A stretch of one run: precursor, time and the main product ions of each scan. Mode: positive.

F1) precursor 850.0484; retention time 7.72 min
"807.9979","100" "807.9226","15" "762.8693","14" "234.9588","13" "808.9889","12"
"548.9406","12" "618.3226","11" "222.9598","10" "319.9345","9" "686.0457","9"

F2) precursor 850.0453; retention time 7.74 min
"807.9995","100" "850.0460","39" "808.9962","20" "215.9751","12" "245.9360","12"
"299.9246","12" "594.8171","12" "687.6875","12" "256.9602","11" "203.1109","10"

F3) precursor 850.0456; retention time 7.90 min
"808.0045","100" "675.9965","17" "246.9152","15" "274.1472","13" "806.2034","11"
"546.2378","10" "808.2170","10" "809.9846","10" "297.9324","9" "624.0052","9"

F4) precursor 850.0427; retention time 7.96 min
"808.0064","100" "117.0875","16" "809.0514","13" "131.9628","10" "418.9971","10"
"848.3223","10" "140.0651","9" "275.2073","9" "632.5300","8" "740.0174","8"

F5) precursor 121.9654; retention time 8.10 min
"121.9662","100" "113.9427","12" "112.9074","12" "89.9529","9" "98.0201","8"

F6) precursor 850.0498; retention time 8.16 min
"807.9980","100" "850.0422","19" "807.9307","18" "182.9519","12" "635.9827","10"
"357.9351","9" "543.9562","9" "102.9750","8" "228.9104","8" "477.0906","8"

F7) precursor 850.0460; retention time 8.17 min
"808.0010","100" "850.0340","29" "809.0038","12" "675.9748","9" "319.9378","8"
"227.0668","7" "836.0702","7" "207.9729","7" "256.9756","7" "691.6987","7"

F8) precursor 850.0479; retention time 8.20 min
"808.0089","100" "808.9981","31" "850.0537","27" "245.9366","27" "846.6124","17"
"847.5536","14" "604.0889","13" "675.9854","13" "491.1754","12" "488.8170","10"

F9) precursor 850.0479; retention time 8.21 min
"807.9937","100" "809.0089","29" "850.0510","29" "348.3657","9" "369.9364","9"
"657.9394","9" "688.9105","9" "212.9072","9" "578.2607","9" "619.4925","9"

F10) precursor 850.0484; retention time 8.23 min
"807.9914","100" "850.0510","54" "809.0018","27" "182.9373","16" "245.9457","16"
"644.2867","15" "123.0734","14" "467.0194","14" "340.9427","14" "519.6960","14"

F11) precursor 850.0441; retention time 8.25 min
"807.9994","100" "809.0138","21" "727.1210","11" "736.5441","11" "234.9722","11"
"652.1953","11" "807.9169","10" "223.8498","9" "523.9542","9" "675.9798","9"

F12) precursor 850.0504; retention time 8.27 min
"808.0001","100" "850.0581","36" "809.0200","27" "837.4467","17" "246.9224","16"
"583.9639","12" "807.9352","11" "810.0406","11" "236.9645","11" "846.5211","11"

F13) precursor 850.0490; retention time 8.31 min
"808.0025","100" "808.9993","24" "850.0573","16" "655.9699","15" "319.9401","15"
"359.9535","13" "187.9467","12" "356.9952","12" "318.9507","12" "474.8678","11"

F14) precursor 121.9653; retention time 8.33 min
"121.9648","100" "108.9947","11" "117.9636","10" "98.0137","9" "108.9398","9"
"98.9415","9" "110.9244","6"

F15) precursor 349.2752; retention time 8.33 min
"349.2771","100" "179.1443","54" "315.0563","12" "136.0837","10" "178.9685","9"
"180.1480","8" "116.0028","7" "193.1585","7" "233.1872","6" "319.0986","6"

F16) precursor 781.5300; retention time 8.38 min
"781.5286","100" "694.0009","7" "211.8799","5" "481.7229","5" "423.9166","4"
"778.6027","4" "325.3633","4" "163.0424","3" "335.2568","3" "706.7731","3"

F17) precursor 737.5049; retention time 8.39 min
"737.5026","100" "423.0854","2" "734.9211","2" "735.4218","2" "463.9417","2"
"735.5243","1" "298.8712","1" "518.9534","1" "621.9423","1" "177.1105","1"

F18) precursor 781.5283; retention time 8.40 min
"781.5315","100" "693.9956","7" "397.0339","6" "317.9590","5" "319.9324","5"
"779.1024","5" "737.0578","4" "661.8448","4" "233.0056","4" "480.4901","4"

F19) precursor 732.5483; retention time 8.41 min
"715.5311","100" "732.5521","87" "485.1941","54" "499.1431","41" "177.0591","35"
"296.8154","34" "347.9503","32" "415.2771","32" "417.7939","32" "437.9861","32"

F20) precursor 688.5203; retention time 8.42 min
"688.5247","100" "671.4828","46" "301.1360","21" "257.2042","20" "471.8283","18"
"420.9316","17" "252.1339","16" "147.0425","15" "384.0781","15" "580.7782","14"

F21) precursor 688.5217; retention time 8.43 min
"688.5186","100" "433.9067","34" "133.0825","31" "611.1101","31" "425.2318","26"
"164.9330","23" "129.0642","21" "317.1761","21" "569.5842","21" "671.4954","21"

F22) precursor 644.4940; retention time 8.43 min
"644.5013","100" "627.4576","33" "133.0847","27" "257.2472","13" "297.9608","13"
"255.2139","13" "394.2080","12" "221.1400","12" "135.0997","11" "496.1361","11"

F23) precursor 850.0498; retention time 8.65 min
"807.9988","100" "675.9719","24" "809.0197","14" "451.9508","14" "359.9629","12"
"586.6990","12" "669.5908","12" "245.9310","11" "521.5681","11" "694.0294","11"

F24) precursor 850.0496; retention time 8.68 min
"808.0030","100" "245.9370","27" "809.0094","12" "166.0532","9" "327.9821","8"
"655.9698","7" "509.3222","6" "226.9057","6" "672.8917","6" "675.9804","6"

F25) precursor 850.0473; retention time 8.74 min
"808.0064","100" "850.0425","19" "246.9184","15" "203.0396","11" "308.9404","11"
"484.9821","10" "388.4527","9" "611.0976","9" "348.8210","8" "593.6883","8"

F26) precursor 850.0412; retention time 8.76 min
"807.9987","100" "809.0068","20" "176.0002","14" "539.1743","13" "807.9371","13"
"261.2109","12" "543.9678","12" "751.8316","12" "183.0298","11" "773.0994","11"

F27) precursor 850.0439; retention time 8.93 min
"808.0012","100" "850.0499","19" "471.9644","12" "182.9696","10" "809.0129","10"
"345.9337","10" "319.9427","9" "350.0004","8" "807.8845","8" "809.9957","8"

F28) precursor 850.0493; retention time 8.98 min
"807.9973","100" "675.9855","17" "281.1022","13" "490.8448","13" "788.2058","11"
"247.9344","11" "477.0388","11" "809.0402","11" "672.5667","10" "850.0396","10"

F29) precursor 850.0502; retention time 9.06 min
"807.9942","100" "808.9585","23" "807.9227","19" "348.9838","15" "368.9766","14"
"676.0404","14" "225.9317","13" "675.9828","13" "360.9483","12" "248.9164","11"

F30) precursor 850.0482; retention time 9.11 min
"807.9978","100" "850.0495","27" "809.0283","20" "563.9705","19" "808.9865","14"
"337.2115","12" "546.5435","12" "237.9325","11" "426.6902","10" "471.9774","10"

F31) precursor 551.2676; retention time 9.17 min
"551.2648","100" "533.2614","7" "549.2523","6" "537.0046","4" "534.2650","4"
"461.2256","3" "407.2229","3" "531.0001","3" "421.2003","3" "460.2274","3"

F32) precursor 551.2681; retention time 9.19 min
"551.2653","100" "549.2505","13" "421.1959","10" "224.9007","9" "537.0072","8"
"450.1921","8" "446.2617","7" "134.0116","7" "413.0088","7" "450.2454","7"

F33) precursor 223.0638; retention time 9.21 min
"223.0634","100" "207.0295","54" "200.9706","28" "212.1398","21" "191.0161","19"
"221.1529","16" "212.0113","15" "177.9562","14" "198.9632","14" "130.9968","14"

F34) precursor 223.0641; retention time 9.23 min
"223.0624","100" "207.0339","62" "190.9956","15" "212.1466","14" "221.1469","14"
"163.9651","12" "123.0620","11" "199.9822","11" "209.0121","11" "208.2364","11"

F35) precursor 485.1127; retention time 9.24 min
"485.1156","100" "225.0794","6" "405.9042","5" "299.0591","5" "167.0675","4"
"149.0423","4" "225.0371","4" "438.7972","4" "365.0829","4" "208.0289","3"

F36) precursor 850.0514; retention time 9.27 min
"807.9980","100" "357.9418","16" "238.9622","15" "431.9119","14" "247.9311","13"
"355.0576","12" "523.9573","10" "245.9319","10" "353.7700","10" "392.9309","10"

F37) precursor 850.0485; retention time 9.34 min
"808.0006","100" "809.0286","15" "245.9402","13" "173.9949","10" "467.9811","10"
"543.9627","10" "319.9221","9" "644.5289","9" "257.9424","8" "580.9306","8"

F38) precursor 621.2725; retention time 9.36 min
"621.2718","100" "521.2607","7" "549.2445","7" "433.1984","6" "417.1576","6"
"476.2234","6" "579.3086","6" "445.2050","6" "418.1791","5" "170.0430","5"

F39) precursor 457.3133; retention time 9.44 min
"457.3103","100" "263.9574","13" "183.0144","11" "308.9869","11" "380.9756","11"
"333.0128","10" "455.0517","9" "328.8663","9" "336.8404","8" "229.0107","6"

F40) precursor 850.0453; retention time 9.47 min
"808.0012","100" "850.0402","25" "808.9932","20" "675.9801","14" "787.9199","12"
"802.1244","12" "309.0014","11" "246.9191","10" "347.1438","10" "247.9373","9"

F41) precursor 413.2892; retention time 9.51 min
"413.2855","100" "373.3233","11" "154.1360","5" "330.9698","5" "245.1332","5"
"357.9349","4" "411.0952","4" "411.2806","3"

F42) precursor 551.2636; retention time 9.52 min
"551.2694","100" "533.2475","28" "495.2725","21" "534.2581","17" "527.9852","16"
"529.0001","15" "460.2250","14" "536.2498","14" "545.9513","14" "245.1035","13"

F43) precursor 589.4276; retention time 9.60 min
"589.4329","100" "125.0297","10" "186.9911","9" "221.1076","9" "361.2402","9"
"503.2402","9" "369.2532","7" "504.8023","6" "587.3998","5"

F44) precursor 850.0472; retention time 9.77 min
"807.9973","100" "850.0500","18" "246.9211","16" "463.8471","14" "257.9364","13"
"254.9732","12" "365.9327","12" "809.0067","12" "215.0088","12" "245.9389","11"

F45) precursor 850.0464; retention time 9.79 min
"808.0044","100" "676.0201","12" "245.9227","10" "492.8474","10" "676.0967","10"
"480.0170","9" "342.8553","8" "359.9445","8" "320.9463","8" "219.9603","7"

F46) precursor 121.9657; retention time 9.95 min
"121.9650","100" "98.9429","11" "80.9327","9" "100.9452","5" "88.9527","5"
"113.9636","5"

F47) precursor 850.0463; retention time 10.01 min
"807.9953","100" "245.9355","22" "731.5277","21" "675.9855","17" "549.0459","17"
"347.9928","15" "175.9857","14" "462.2815","14" "358.9445","13" "263.9526","12"

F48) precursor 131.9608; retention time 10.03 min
"121.9668","100" "131.9606","18" "107.9476","6" "115.9668","6"

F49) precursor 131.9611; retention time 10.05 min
"121.9647","100" "131.9621","17" "123.9624","12" "91.9660","5" "105.9400","5"

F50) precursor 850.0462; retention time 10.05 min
"808.0169","100" "809.0049","23" "246.9184","17" "285.1759","15" "438.1161","15"
"291.2021","14" "675.9883","13" "529.1175","12" "247.9350","12" "695.9803","11"

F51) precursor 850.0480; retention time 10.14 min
"807.9973","100" "809.0103","26" "313.2079","20" "655.9680","18" "675.9582","18"
"332.2002","15" "605.2971","14" "196.9768","13" "309.0505","12" "442.9115","12"

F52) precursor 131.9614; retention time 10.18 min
"121.9655","100" "131.9605","35" "123.9621","13" "112.9650","12" "86.0960","9"
"98.9332","6"

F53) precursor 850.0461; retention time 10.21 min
"808.0049","100" "809.0001","11" "245.9404","11" "807.9489","9" "413.0496","8"
"236.9555","8" "543.9641","8" "270.9170","8" "243.9529","7" "384.7757","7"

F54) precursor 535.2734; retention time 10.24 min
"535.2669","100" "507.2842","14" "435.2569","11" "405.2072","10" "417.1686","9"
"448.2282","9" "532.3604","9" "461.2362","9" "283.2637","8" "533.3703","8"

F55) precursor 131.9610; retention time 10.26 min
"121.9667","100" "107.9417","10" "121.0156","6" "122.9699","3" "123.9639","3"

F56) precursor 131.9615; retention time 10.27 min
"121.9659","100" "131.9630","12" "107.9417","11" "122.9705","5"

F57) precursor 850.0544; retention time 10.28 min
"808.0015","100" "246.9242","16" "809.0002","15" "431.9459","13" "675.9717","12"
"850.0530","11" "563.9651","10" "175.9869","10" "300.9738","10" "808.0871","10"

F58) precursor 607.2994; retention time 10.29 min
"607.2928","100" "533.2532","24" "535.2676","16" "447.2086","12" "460.2328","10"
"461.2424","10" "534.2507","9" "446.2123","9" "433.2369","8" "536.2772","7"

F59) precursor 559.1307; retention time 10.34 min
"559.1328","100" "373.1014","4" "371.1012","3" "372.0967","3" "225.0628","2"
"227.0354","2" "357.0710","2" "473.7599","1" "486.6741","1" "431.0008","1"

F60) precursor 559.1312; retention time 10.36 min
"559.1306","100" "373.0984","4" "225.0634","3" "372.0981","3" "371.0966","2"
"374.1004","2" "223.0647","2" "357.0695","1" "532.9744","1" "299.0807","1"

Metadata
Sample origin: Citrus medica
Mass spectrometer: maXis 4G
Material: leaf
Strain: Citron
Extract: ethanol
Project: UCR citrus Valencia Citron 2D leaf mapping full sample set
